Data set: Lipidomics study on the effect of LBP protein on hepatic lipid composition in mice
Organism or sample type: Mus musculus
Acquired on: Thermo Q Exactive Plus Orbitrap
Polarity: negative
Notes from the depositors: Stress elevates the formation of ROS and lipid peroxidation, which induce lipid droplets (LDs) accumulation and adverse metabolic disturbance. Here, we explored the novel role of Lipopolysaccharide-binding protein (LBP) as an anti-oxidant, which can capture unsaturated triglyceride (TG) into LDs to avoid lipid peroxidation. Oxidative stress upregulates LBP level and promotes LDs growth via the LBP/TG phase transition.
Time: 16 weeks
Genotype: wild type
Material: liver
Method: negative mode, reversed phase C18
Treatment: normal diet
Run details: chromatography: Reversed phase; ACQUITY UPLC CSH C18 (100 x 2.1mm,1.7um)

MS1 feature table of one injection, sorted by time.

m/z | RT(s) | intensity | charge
262.767 | 1283 | 1.7e5 | -
260.770 | 1283 | 1.5e5 | -
262.805 | 1283 | 1.3e5 | -
252.776 | 1283 | 1.1e5 | -
264.765 | 1283 | 1.0e5 | -
218.815 | 1283 | 7.8e4 | -
352.705 | 1283 | 6.8e4 | -
226.809 | 1283 | 4.5e4 | -
416.844 | 1283 | 4.1e4 | -
534.883 | 1286 | 4.8e4 | -
215.836 | 1290 | 4.3e4 | -
534.800 | 1292 | 3.9e4 | -
690.840 | 1293 | 4.0e4 | -
232.921 | 1296 | 4.5e4 | -
215.163 | 1296 | 3.8e4 | -
330.920 | 1301 | 3.9e4 | -
201.148 | 1301 | 3.8e4 | -
528.866 | 1301 | 3.8e4 | -
568.832 | 1303 | 3.9e4 | -
493.816 | 1305 | 4.0e4 | -
802.556 | 1309 | 3.1e5 | 1
826.556 | 1309 | 1.4e5 | -
225.958 | 1311 | 4.1e4 | -
214.992 | 1311 | 3.9e4 | -
271.153 | 1311 | 3.8e4 | -
495.844 | 1312 | 4.3e4 | -
219.844 | 1312 | 3.8e4 | -
214.949 | 1314 | 4.0e4 | -
656.821 | 1314 | 3.9e4 | -
594.834 | 1316 | 3.9e4 | -
243.195 | 1318 | 4.1e4 | -
557.813 | 1318 | 3.8e4 | -
513.340 | 1319 | 4.9e4 | -
501.857 | 1320 | 4.3e4 | -
716.772 | 1323 | 4.2e4 | -
754.821 | 1325 | 4.3e4 | -
734.764 | 1326 | 5.0e4 | -
375.876 | 1326 | 4.2e4 | -
321.887 | 1327 | 4.3e4 | -
670.778 | 1327 | 3.9e4 | -
472.831 | 1331 | 1.5e5 | -
336.857 | 1331 | 1.2e5 | -
307.854 | 1331 | 5.9e4 | -
602.789 | 1331 | 4.5e4 | -
520.828 | 1331 | 4.2e4 | -
514.811 | 1331 | 3.8e4 | -
215.024 | 1333 | 5.0e4 | -
271.153 | 1335 | 4.4e4 | -
588.895 | 1337 | 4.5e4 | -
301.544 | 1337 | 3.9e4 | -
214.949 | 1338 | 4.3e4 | -
742.787 | 1338 | 3.8e4 | -
690.775 | 1339 | 4.5e4 | -
656.822 | 1341 | 4.1e4 | -
215.067 | 1342 | 3.9e4 | -
438.871 | 1344 | 4.1e4 | -
488.891 | 1346 | 4.9e4 | -
330.875 | 1346 | 4.8e4 | -
214.992 | 1348 | 4.4e4 | -
375.875 | 1348 | 3.8e4 | -
501.856 | 1349 | 4.4e4 | -
534.884 | 1350 | 4.5e4 | -
215.836 | 1350 | 3.9e4 | -
352.705 | 1350 | 3.8e4 | -
527.392 | 1353 | 6.1e4 | -
599.825 | 1353 | 4.4e4 | -
486.349 | 1353 | 4.3e4 | -
734.765 | 1356 | 5.0e4 | -
842.792 | 1356 | 4.2e4 | -
728.747 | 1359 | 4.4e4 | -
790.780 | 1360 | 4.9e4 | -
674.801 | 1360 | 4.3e4 | -
632.814 | 1363 | 5.9e4 | -
272.897 | 1363 | 4.0e4 | -
493.816 | 1364 | 3.7e4 | -
489.826 | 1367 | 5.2e4 | -
376.890 | 1369 | 4.3e4 | -
528.866 | 1371 | 5.1e4 | -
816.793 | 1372 | 5.1e4 | -
606.814 | 1372 | 4.5e4 | -
215.068 | 1372 | 4.4e4 | -
214.143 | 1373 | 4.2e4 | -
215.024 | 1379 | 5.0e4 | -
214.953 | 1380 | 3.7e4 | -
352.705 | 1386 | 4.1e4 | -
660.759 | 1387 | 5.1e4 | -
336.856 | 1388 | 1.3e5 | -
272.796 | 1388 | 6.0e4 | -
252.776 | 1388 | 4.3e4 | -
466.813 | 1388 | 3.9e4 | -
460.854 | 1388 | 3.8e4 | -
728.746 | 1390 | 3.8e4 | -
231.122 | 1393 | 3.8e4 | -
214.992 | 1397 | 4.6e4 | -
592.773 | 1397 | 4.1e4 | -
215.064 | 1399 | 4.5e4 | -
243.195 | 1401 | 4.3e4 | -
608.807 | 1405 | 4.6e4 | -
349.864 | 1405 | 4.5e4 | -
215.024 | 1405 | 4.5e4 | -
534.800 | 1405 | 4.4e4 | -
324.879 | 1410 | 4.2e4 | -
400.907 | 1410 | 3.9e4 | -
506.858 | 1411 | 3.8e4 | -
602.788 | 1419 | 4.0e4 | -
215.024 | 1421 | 4.3e4 | -
